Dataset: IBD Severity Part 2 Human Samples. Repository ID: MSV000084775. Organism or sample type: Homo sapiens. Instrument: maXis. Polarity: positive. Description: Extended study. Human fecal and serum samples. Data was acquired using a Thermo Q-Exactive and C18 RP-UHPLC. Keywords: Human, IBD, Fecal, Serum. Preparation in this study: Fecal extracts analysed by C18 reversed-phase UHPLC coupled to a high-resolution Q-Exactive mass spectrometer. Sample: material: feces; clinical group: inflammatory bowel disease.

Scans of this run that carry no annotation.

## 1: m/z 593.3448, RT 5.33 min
LARGE [33-100%] | 180.1010, 303.1690
MEDIUM [8-33%] | 181.1039, 343.1637
SMALL [0-8%] | 124.0753, 304.1727, 344.1694, 468.2466, 470.2633

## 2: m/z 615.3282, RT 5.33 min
LARGE [33-100%] | 202.0829, 313.1511, 325.1508
MEDIUM [8-33%] | 89.0596, 133.0863, 180.1008, 303.1697, 314.1550, 315.1653, 326.1546

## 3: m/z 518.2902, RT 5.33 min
LARGE [33-100%] | 413.2342, 431.2434, 432.2481, 449.2542, 467.2646
MEDIUM [8-33%] | 395.2249, 396.2246, 414.2361, 450.2592, 468.2639

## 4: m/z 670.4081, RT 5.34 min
LARGE [33-100%] | 89.0589, 124.0794, 133.0856, 146.0935, 166.0887, 177.1117, 188.1026, 221.1377
MEDIUM [8-33%] | 102.0666, 144.0736

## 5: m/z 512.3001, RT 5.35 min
LARGE [33-100%] | 180.1006, 303.1687, 316.1430, 347.1264, 365.1371
MEDIUM [8-33%] | 181.1048, 304.1721, 317.1481, 329.1157, 467.2671

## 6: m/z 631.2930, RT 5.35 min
LARGE [33-100%] | 89.0590, 124.0796, 133.0849, 144.0759, 166.0890, 177.1106, 357.2762, 508.2108
MEDIUM [8-33%] | 102.0677, 146.0932

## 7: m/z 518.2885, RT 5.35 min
LARGE [33-100%] | 413.2358, 431.2431, 449.2536, 467.2659
MEDIUM [8-33%] | 180.1009, 395.2266, 414.2362, 432.2475, 450.2592, 468.2714

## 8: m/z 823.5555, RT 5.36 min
LARGE [33-100%] | 180.1022, 303.1687, 431.2435, 449.2541, 467.2635, 468.2653
MEDIUM [8-33%] | 133.0851, 357.2780, 450.2578, 631.2748

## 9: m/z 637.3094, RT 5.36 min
LARGE [33-100%] | 89.0591, 133.0853, 224.0634, 335.1324, 347.1323, 387.1267, 512.2120, 617.2864
MEDIUM [8-33%] | 124.0793, 166.0889

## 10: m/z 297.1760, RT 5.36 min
LARGE [33-100%] | 125.0828, 126.0898, 131.0722, 154.0751, 166.0854, 180.1012
MEDIUM [8-33%] | 124.0746, 136.0748, 179.0932, 271.1451

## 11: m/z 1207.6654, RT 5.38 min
LARGE [33-100%] | 615.3145, 616.3175
MEDIUM [8-33%] | 617.3218

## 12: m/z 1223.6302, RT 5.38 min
LARGE [33-100%] | 631.2779
MEDIUM [8-33%] | 303.1713, 615.3150, 631.7803, 632.2816, 633.2867, 637.2964, 638.2978
SMALL [0-8%] | 616.3193, 933.4358

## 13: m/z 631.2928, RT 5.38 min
LARGE [33-100%] | 133.0849, 329.1172, 347.1274, 365.1378, 508.2125
MEDIUM [8-33%] | 89.0603, 102.0671, 180.1015, 452.1834, 506.1935

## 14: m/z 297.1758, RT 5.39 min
LARGE [33-100%] | 125.0829, 126.0909, 131.0733, 154.0748, 166.0859, 180.1016
MEDIUM [8-33%] | 110.0593, 124.0747, 164.0693, 271.1420

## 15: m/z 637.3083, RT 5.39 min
LARGE [33-100%] | 89.0597, 133.0858, 224.0641, 335.1339, 347.1323, 387.1298
MEDIUM [8-33%] | 177.1110, 336.1385, 512.2161, 617.2916

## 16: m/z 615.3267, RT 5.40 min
LARGE [33-100%] | 202.0839, 313.1523, 325.1523
MEDIUM [8-33%] | 180.1023, 314.1552, 326.1551
SMALL [0-8%] | 146.0578, 303.1693, 365.1389, 490.2312

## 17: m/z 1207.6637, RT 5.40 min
LARGE [33-100%] | 615.3152, 616.3203
MEDIUM [8-33%] | 617.3257
SMALL [0-8%] | 618.3343, 631.2679

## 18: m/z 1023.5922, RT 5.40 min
LARGE [33-100%] | 631.2762, 632.2844
MEDIUM [8-33%] | 633.2880
SMALL [0-8%] | 133.0840, 615.3101, 617.3183, 631.7768, 635.2794, 635.3160, 637.2819

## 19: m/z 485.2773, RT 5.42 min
LARGE [33-100%] | 162.1121
MEDIUM [8-33%] | 163.1162, 324.1625, 426.1948
SMALL [0-8%] | 85.0277, 103.0381, 278.1534, 342.1725, 427.1953

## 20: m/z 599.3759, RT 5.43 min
LARGE [33-100%] | 180.1020
MEDIUM [8-33%] | 89.0595, 124.0792, 133.0859, 144.0790, 166.0894, 177.1131, 181.1039, 303.1714, 304.1723

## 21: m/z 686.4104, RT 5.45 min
LARGE [33-100%] | 133.0862
MEDIUM [8-33%] | 89.0600, 102.0685, 144.0757, 146.0930, 166.0916, 177.1105, 188.1030, 254.1417, 276.1632

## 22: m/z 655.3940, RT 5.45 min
LARGE [33-100%] | 89.0591, 133.0859
MEDIUM [8-33%] | 102.0672, 124.0791, 144.0778, 146.0952, 155.0993, 166.0901, 177.1104, 188.1019

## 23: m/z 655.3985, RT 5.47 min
LARGE [33-100%] | 124.0807, 133.0852, 144.0772, 166.0900, 177.1125
MEDIUM [8-33%] | 89.0582, 102.0665, 210.1140, 221.1383, 232.1316

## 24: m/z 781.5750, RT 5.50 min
LARGE [33-100%] | 391.2828, 392.2867
MEDIUM [8-33%] | 89.0606, 133.0858, 355.2626, 393.3008
SMALL [0-8%] | 124.0798, 155.0996, 373.2770, 622.0515

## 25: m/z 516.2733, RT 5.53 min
LARGE [33-100%] | 429.2313, 447.2410, 465.2506
MEDIUM [8-33%] | 448.2485, 466.2545
SMALL [0-8%] | 251.0785, 315.2252, 413.2372, 419.2175, 430.2340

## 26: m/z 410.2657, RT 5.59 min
LARGE [33-100%] | 337.2509, 355.2636
MEDIUM [8-33%] | 185.1332, 199.1475, 213.1660, 338.2611, 356.2647, 373.2755, 374.2811, 392.2502

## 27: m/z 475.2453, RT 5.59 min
LARGE [33-100%] | 429.2332, 447.2420, 465.2545
MEDIUM [8-33%] | 411.2228, 413.2646, 430.2316, 431.2417, 437.2382, 448.2452, 449.2513

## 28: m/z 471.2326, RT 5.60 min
LARGE [33-100%] | 429.2315, 447.2419
MEDIUM [8-33%] | 411.2177, 448.2433, 465.2518
SMALL [0-8%] | 121.1041, 286.0471, 413.2586, 420.2161, 435.2512

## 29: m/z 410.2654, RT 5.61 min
LARGE [33-100%] | 355.2613
MEDIUM [8-33%] | 95.0868, 149.1305, 227.1877, 247.1646, 319.2367, 337.2535, 356.2652, 373.2755, 374.2774

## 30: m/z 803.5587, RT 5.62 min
LARGE [33-100%] | 413.2669, 414.2679
MEDIUM [8-33%] | 415.2832, 431.2721
SMALL [0-8%] | 227.1406
